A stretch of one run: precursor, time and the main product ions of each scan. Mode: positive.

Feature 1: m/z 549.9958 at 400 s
strong (>30%): 124.080 133.085 155.099 177.112 199.125 221.138
medium (5-30%): 102.066 117.090 131.069 134.089 146.094 219.122 243.152 265.165 309.190 353.215
weak (<5%): 144.076 147.081 168.107 175.095 178.115 190.119

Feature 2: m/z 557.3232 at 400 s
strong (>30%): 102.066 133.085 166.090 177.112 188.103
medium (5-30%): 103.038 124.079 134.090 144.076 146.093 147.081 155.098 157.065 190.119 199.125 210.116 221.139 232.130 243.151 254.143 265.165 276.156

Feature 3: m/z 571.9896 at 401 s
strong (>30%): 133.085 144.076 166.090 177.112 188.103 221.138 571.985
medium (5-30%): 102.066 117.090 124.080 146.093 155.098 168.107 199.126 210.116 232.130 243.151 254.142 265.165 276.156 301.841 331.194

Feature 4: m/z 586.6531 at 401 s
strong (>30%): 133.085 144.076 166.090 177.112 188.103 586.660
medium (5-30%): 102.066 124.080 131.070 146.093 155.098 168.107 199.125 210.117 221.139 232.129 243.151 254.142 265.165 276.155 303.100 584.996

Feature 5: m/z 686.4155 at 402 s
strong (>30%): 133.085 233.165 388.255 686.421
medium (5-30%): 101.069 120.080 147.080 147.109 163.058 177.112 221.139 250.086 257.160 261.159 275.173 389.215 389.258 547.345 547.839 556.344 556.846 683.420

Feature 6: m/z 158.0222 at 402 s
strong (>30%): 115.053 117.069
medium (5-30%): 103.052 128.061 155.060
weak (<5%): 102.045 104.061 105.043 116.056 118.072 127.052 130.061 141.068 145.063

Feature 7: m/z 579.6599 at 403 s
strong (>30%): 124.080 133.085 155.098 177.112 199.125 221.139
medium (5-30%): 102.066 111.071 117.090 131.069 134.089 146.093 168.107 175.096 243.151 265.165 303.099 309.191
weak (<5%): 144.076 166.090 190.119 287.176

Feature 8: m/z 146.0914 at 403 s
strong (>30%): 107.048 115.054 117.068 127.056
medium (5-30%): 101.037 102.049 103.052 103.070 112.005 114.987 116.058 118.061 119.074 120.979 128.063 129.068 130.064 131.047 131.960 132.056 143.076 144.055

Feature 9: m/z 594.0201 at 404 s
strong (>30%): 124.080 133.085 155.098 177.112 199.125 221.138
medium (5-30%): 102.066 117.090 131.069 144.076 146.093 166.090 168.106 188.103 222.140 243.152 265.164 309.191 326.157
weak (<5%): 111.072 134.089 175.097

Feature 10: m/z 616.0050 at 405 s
strong (>30%): 133.085 166.090 177.112 616.009
medium (5-30%): 102.067 124.080 144.076 146.094 155.098 168.107 188.103 199.125 210.117 221.138 232.130 243.151 254.144 265.164 276.156 613.344 614.003 614.356

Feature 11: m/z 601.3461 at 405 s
strong (>30%): 124.080 133.085 144.076 166.090 177.112 188.103
medium (5-30%): 102.066 117.089 146.093 155.099 168.108 199.125 210.116 221.139 232.130 243.149 254.142 265.164 276.156 298.168 309.190 331.194

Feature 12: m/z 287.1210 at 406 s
strong (>30%): 117.069 225.091
medium (5-30%): 97.062 103.052 105.068 114.099 115.054 116.036 116.057 128.071 129.069 134.043 155.086 179.084 211.073 211.112 213.145 215.077 226.096 240.115 241.071 272.034

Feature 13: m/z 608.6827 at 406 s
strong (>30%): 124.080 133.085 155.098 177.112 199.125 221.139
medium (5-30%): 102.066 117.090 131.070 146.093 166.090 168.107 175.096 188.103 190.120 243.152 265.164 304.176 309.191
weak (<5%): 134.089 144.076 326.157

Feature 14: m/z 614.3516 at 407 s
strong (>30%): 133.085 144.076 155.098 166.089 177.112 188.103 221.139
medium (5-30%): 102.066 124.080 134.089 146.094 168.107 190.121 199.124 210.117 232.130 243.150 254.144 265.163 276.156 287.167 614.349

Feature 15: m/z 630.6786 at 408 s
strong (>30%): 133.085 144.076 166.090 177.112 188.103 210.116 221.139 232.129 630.686
medium (5-30%): 102.066 124.081 146.093 155.099 168.106 199.125 243.151 254.143 265.163 276.156 287.170 326.157 629.028

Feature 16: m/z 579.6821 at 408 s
strong (>30%): 133.085 177.113 314.171
medium (5-30%): 102.066 124.079 144.077 146.093 155.099 166.091 168.108 183.084 188.103 199.122 210.115 221.139 254.140 287.124 302.100 303.099 315.179 316.115 577.243

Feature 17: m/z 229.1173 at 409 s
strong (>30%): 95.059 114.036 117.069 120.043 128.062 141.069 190.033
medium (5-30%): 97.966 99.012 105.031 105.070 115.056 125.071 126.966 127.027 129.069 144.089 155.085 168.054 169.102 178.034 203.085

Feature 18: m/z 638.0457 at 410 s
strong (>30%): 102.066 124.080 133.085 155.099 177.112 199.125 221.138
medium (5-30%): 117.090 131.069 134.088 144.076 146.093 166.090 168.107 188.103 190.120 232.130 243.152 265.164 287.178 309.190 638.049

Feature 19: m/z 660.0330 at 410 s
strong (>30%): 133.085 144.076 166.090 177.112 188.103 660.037
medium (5-30%): 102.066 117.090 124.080 131.069 146.093 155.098 199.125 210.116 221.138 232.130 243.150 254.143 265.164 276.156 658.028 658.380

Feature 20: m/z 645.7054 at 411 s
strong (>30%): 133.085 144.076 166.090 177.112
medium (5-30%): 102.066 117.090 124.079 134.088 146.093 155.099 188.103 199.125 210.116 221.138 232.129 243.152 254.141 265.165 276.156 298.170 301.842 309.191

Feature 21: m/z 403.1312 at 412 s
strong (>30%): 107.048 149.095
medium (5-30%): 108.051 123.007 134.026 134.978 150.098 215.107 232.135
weak (<5%): 125.025 147.078 152.944 159.043 203.041 208.097 233.118 247.031 247.065 250.142 265.078 268.100 372.145

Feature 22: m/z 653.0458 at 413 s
strong (>30%): 124.080 133.085 155.098 177.112 199.125 221.138
medium (5-30%): 102.066 117.090 131.069 144.076 146.093 168.107 175.097 188.103 190.119 210.115 232.128 243.151 265.164 287.179 309.191 392.254

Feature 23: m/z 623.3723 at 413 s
strong (>30%): 124.079 133.084 166.090 177.111 233.164 261.160 388.257 392.254 492.314
medium (5-30%): 120.080 144.075 146.093 147.081 155.098 183.080 188.102 199.124 221.137 243.151 254.142 265.166 449.193

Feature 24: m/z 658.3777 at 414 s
strong (>30%): 124.079 133.085 177.112 188.103 221.138 392.255
medium (5-30%): 102.066 117.090 144.077 146.094 155.099 166.090 190.121 199.124 210.116 232.130 243.151 254.143 261.158 265.164 309.192 658.383

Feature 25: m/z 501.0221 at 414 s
strong (>30%): 102.066 124.080 133.085 146.093 155.098 177.112 199.125 221.138
medium (5-30%): 111.072 131.069 144.077 166.089 168.106 188.102 190.120 243.151 265.164 485.169
weak (<5%): 117.090 175.096 279.841 486.171

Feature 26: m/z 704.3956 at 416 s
strong (>30%): 133.085 144.076 166.090 177.112 188.103 210.117 221.138 704.396
medium (5-30%): 102.066 117.090 124.080 146.094 155.100 168.108 199.126 232.129 243.151 254.142 265.164 276.155 309.190 702.407

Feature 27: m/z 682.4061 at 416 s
strong (>30%): 124.080 133.085 155.099 177.112 221.138
medium (5-30%): 102.066 131.069 144.076 146.094 168.107 175.097 188.104 190.119 199.126 210.115 212.135 243.150 265.164 287.180 309.192 326.245 392.254

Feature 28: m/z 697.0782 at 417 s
strong (>30%): 124.080 133.085 155.099 177.112 199.126 221.139
medium (5-30%): 102.067 117.090 131.069 134.089 146.093 166.089 168.106 178.116 188.103 190.120 210.116 243.152 265.164 287.179 309.191 353.216

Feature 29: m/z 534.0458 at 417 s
strong (>30%): 102.066 124.080 133.085 146.093 155.099 177.112
medium (5-30%): 131.069 144.076 166.090 168.107 188.103 190.120 199.126 221.138 243.152 265.164
weak (<5%): 117.090 134.089 175.096 210.117 232.129 309.191

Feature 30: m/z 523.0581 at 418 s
strong (>30%): 102.066 124.080 133.085 146.093 155.098 177.112 221.139
medium (5-30%): 131.070 134.089 144.076 166.091 168.107 188.103 190.119 199.126 243.152 265.165
weak (<5%): 117.090 175.096 178.115 232.129 276.157

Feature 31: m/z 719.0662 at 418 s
strong (>30%): 133.085 144.076 166.089 177.112 188.103 221.139 719.073
medium (5-30%): 102.066 117.090 124.080 146.092 155.098 199.125 210.117 232.128 243.150 254.141 265.165 276.157 287.130 298.167 717.420

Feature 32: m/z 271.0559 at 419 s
strong (>30%): 105.033 225.091
medium (5-30%): 106.035 107.010 115.053 117.067 123.043 131.048 147.045 153.070 179.068 179.086 181.065 182.068 194.989 199.076 207.080 208.081 227.071 228.042 229.085 256.037

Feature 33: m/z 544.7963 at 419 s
strong (>30%): 102.066 124.080 133.085 146.093 155.098 177.112 221.138
medium (5-30%): 117.090 134.089 144.076 166.090 168.107 178.115 190.119 199.125 243.152 265.165 279.839 309.190
weak (<5%): 131.070 175.096 188.103

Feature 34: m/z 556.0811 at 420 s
strong (>30%): 102.066 124.080 133.085 155.099 177.112 221.139
medium (5-30%): 117.090 131.069 144.076 146.093 166.090 168.107 188.102 190.120 199.125 243.152 265.164 309.190
weak (<5%): 111.072 134.088 178.116 232.129

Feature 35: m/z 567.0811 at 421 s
strong (>30%): 102.066 124.080 133.085 155.098 177.112
medium (5-30%): 117.090 131.069 144.076 146.093 166.090 168.107 188.103 190.120 199.125 210.116 221.138 232.129 243.152 265.165
weak (<5%): 134.089 212.133 309.191

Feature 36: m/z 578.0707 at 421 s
strong (>30%): 102.066 124.080 133.085 155.099 177.112
medium (5-30%): 117.091 131.070 144.076 146.093 166.090 168.107 188.103 190.120 199.126 210.116 221.139 232.130 243.151 254.143 265.165 309.191 578.071

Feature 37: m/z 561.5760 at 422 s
strong (>30%): 102.066 124.080 133.085 146.093 155.098 177.112
medium (5-30%): 117.090 131.069 144.076 166.090 168.107 188.103 190.120 199.125 210.116 221.139 232.128 243.150 254.143 265.164 287.168 339.189

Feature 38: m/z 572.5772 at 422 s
strong (>30%): 102.066 124.080 133.085 177.112 221.138
medium (5-30%): 117.090 131.070 144.076 146.093 155.099 166.090 168.107 188.103 190.119 199.125 210.116 232.129 243.151 254.143 265.164 276.155 309.190

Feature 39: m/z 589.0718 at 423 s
strong (>30%): 102.066 124.080 133.085 155.098 177.112 221.139
medium (5-30%): 117.090 144.076 146.093 166.090 168.107 188.103 190.120 199.125 210.116 232.129 243.152 254.143 265.164 309.190 589.078
weak (<5%): 175.096

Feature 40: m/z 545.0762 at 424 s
strong (>30%): 102.066 124.080 133.085 177.112
medium (5-30%): 117.090 119.085 131.070 144.075 146.094 147.081 155.099 166.091 168.106 188.100 190.124 199.126 210.116 221.137 232.129 243.152 265.164 282.168

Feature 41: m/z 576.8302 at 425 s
strong (>30%): 102.066 124.080 133.085 146.094 155.098 177.112 199.125 221.139
medium (5-30%): 117.091 131.070 134.088 144.076 166.090 168.108 188.103 190.120 210.116 243.151 265.165 279.841 309.191
weak (<5%): 178.114

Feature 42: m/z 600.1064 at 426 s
strong (>30%): 102.066 124.080 133.085 146.093 155.098 177.112 221.138
medium (5-30%): 117.090 131.070 134.089 144.076 166.090 168.107 188.103 190.119 199.125 210.116 232.129 243.151 265.164 309.191
weak (<5%): 175.097

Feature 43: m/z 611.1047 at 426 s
strong (>30%): 102.066 124.080 133.085 177.112 221.139
medium (5-30%): 117.090 131.069 144.076 146.093 155.098 166.090 168.107 188.103 190.120 199.126 210.116 232.129 243.152 254.143 265.164 309.190
weak (<5%): 134.089

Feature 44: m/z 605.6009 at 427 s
strong (>30%): 102.066 124.080 133.085 146.093 155.098 177.112 221.138
medium (5-30%): 117.090 131.070 144.076 166.090 168.107 188.103 190.119 199.125 210.116 212.133 232.130 243.151 254.142 265.165 276.157

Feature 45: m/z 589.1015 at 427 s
strong (>30%): 102.066 124.080 133.085 177.112 221.139
medium (5-30%): 117.091 131.068 134.089 146.093 155.098 168.107 190.119 199.125 210.116 212.133 222.143 232.131 243.152 265.164 309.193
weak (<5%): 166.090 188.103

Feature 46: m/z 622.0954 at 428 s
strong (>30%): 102.067 124.080 133.085 146.093 155.099 177.112 221.138
medium (5-30%): 117.090 131.070 144.077 166.090 168.107 188.103 190.120 199.125 210.117 232.129 243.151 254.142 265.165 309.191 622.098

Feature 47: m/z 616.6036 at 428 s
strong (>30%): 102.066 124.080 133.085 146.093 155.098 177.112 221.138
medium (5-30%): 117.091 131.069 144.077 166.090 168.107 175.096 188.103 190.120 199.125 210.116 232.130 243.151 254.143 265.165 309.190

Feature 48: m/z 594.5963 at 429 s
strong (>30%): 102.066 124.080 133.085 155.098 177.112
medium (5-30%): 111.072 117.089 134.089 144.076 146.093 166.091 168.106 175.098 188.103 199.125 210.115 221.138 232.129 243.152 254.144 265.165 287.177

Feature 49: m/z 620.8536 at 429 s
strong (>30%): 102.066 124.080 133.085 155.098 177.112 221.138
medium (5-30%): 117.090 131.070 144.076 146.094 166.091 168.107 175.096 178.115 188.103 190.120 199.125 243.152 265.164 309.190
weak (<5%): 134.088 212.133

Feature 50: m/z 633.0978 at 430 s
strong (>30%): 102.066 124.080 133.085 155.099 177.112 221.138
medium (5-30%): 117.090 131.070 134.089 144.077 146.093 166.091 168.107 175.096 188.103 190.120 199.125 210.117 232.130 243.152 265.164 309.190

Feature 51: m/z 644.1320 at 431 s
strong (>30%): 102.066 124.080 133.085 177.112 221.138
medium (5-30%): 117.090 131.070 144.076 146.093 155.098 166.091 168.107 175.096 188.102 190.120 199.125 210.116 232.129 243.151 265.164 287.176 309.191

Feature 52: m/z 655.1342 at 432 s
strong (>30%): 102.066 124.080 133.085 146.093 155.099 177.112 221.138
medium (5-30%): 117.090 134.088 144.076 166.090 168.107 175.096 188.103 190.120 199.126 210.116 232.130 243.152 254.143 265.164 309.190

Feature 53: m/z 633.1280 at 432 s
strong (>30%): 102.066 124.080 133.085 146.093 155.098 177.112 221.138
medium (5-30%): 117.090 144.077 166.090 168.106 188.103 190.120 199.125 210.116 212.133 232.129 243.151 254.139 265.164 287.175 309.190

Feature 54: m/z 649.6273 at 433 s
strong (>30%): 124.080 133.085 177.113 221.138
medium (5-30%): 102.066 117.090 131.069 144.077 146.093 155.098 166.091 168.107 175.095 188.103 190.119 199.126 210.117 243.152 254.142 265.143 265.164 309.191

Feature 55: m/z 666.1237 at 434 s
strong (>30%): 124.080 133.085 177.112 221.138
medium (5-30%): 102.066 117.090 144.077 146.093 155.098 166.090 168.106 175.097 188.103 190.120 199.126 210.117 212.133 232.129 243.151 265.165 287.177 309.191

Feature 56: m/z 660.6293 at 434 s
strong (>30%): 102.066 124.079 133.085 177.112 199.125 221.138 265.164
medium (5-30%): 117.090 144.077 146.093 155.098 166.091 168.107 188.104 190.120 210.116 212.132 232.130 243.151 254.143 276.155 607.386

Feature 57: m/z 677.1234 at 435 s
strong (>30%): 102.066 124.080 133.085 146.093 155.098 177.112 221.139
medium (5-30%): 117.090 131.070 144.076 166.090 168.106 175.096 188.103 190.120 199.125 210.116 212.133 232.129 243.151 265.164 309.192

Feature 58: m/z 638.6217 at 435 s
strong (>30%): 102.067 124.080 133.085 177.112
medium (5-30%): 117.091 131.070 144.077 146.094 155.098 166.090 188.103 190.118 193.111 199.125 221.139 232.130 243.146 254.141 265.164 276.154 287.179 348.219

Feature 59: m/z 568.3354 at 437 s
strong (>30%): 102.066 124.080 133.085 146.093 177.112
medium (5-30%): 117.090 131.069 144.076 155.098 166.090 168.107 188.103 190.120 199.125 210.116 221.139 232.129 243.151 265.165 309.190
weak (<5%): 134.089 212.133

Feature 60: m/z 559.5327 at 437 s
strong (>30%): 102.066 124.080 133.085 146.093 155.099 177.112 221.138
medium (5-30%): 117.090 131.070 134.089 144.076 166.090 168.107 188.103 190.120 199.125 210.116 232.129 243.151 254.142 265.165 309.192

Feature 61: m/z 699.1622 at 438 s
strong (>30%): 124.080 133.085 146.093 155.098 177.112 221.138
medium (5-30%): 102.066 117.090 131.070 134.089 144.076 166.089 168.107 188.102 190.120 199.126 210.115 232.129 243.152 265.165 276.156 309.191

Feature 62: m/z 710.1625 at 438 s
strong (>30%): 124.080 133.085 146.093 177.112 221.139
medium (5-30%): 102.066 117.090 131.070 134.089 144.076 155.099 166.091 168.107 178.114 188.102 190.119 199.125 210.115 212.132 243.153 265.165 309.191

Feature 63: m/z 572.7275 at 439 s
strong (>30%): 102.066 124.080 133.085 146.093 155.099 177.112
medium (5-30%): 117.090 131.069 134.089 144.076 166.090 168.107 188.104 190.120 199.125 210.117 221.138 232.130 243.151 265.165
weak (<5%): 111.071 309.190

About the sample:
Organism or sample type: Photorhabdus or Xenorhabdus
Acquired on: impact
Preparation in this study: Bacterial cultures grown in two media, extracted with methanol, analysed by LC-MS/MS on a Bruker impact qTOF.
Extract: methanol
Method: Bruker impact qTOF LC-MS/MS
Material: bacterial culture extract
Data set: PhotoXeno Thai screen
Accession: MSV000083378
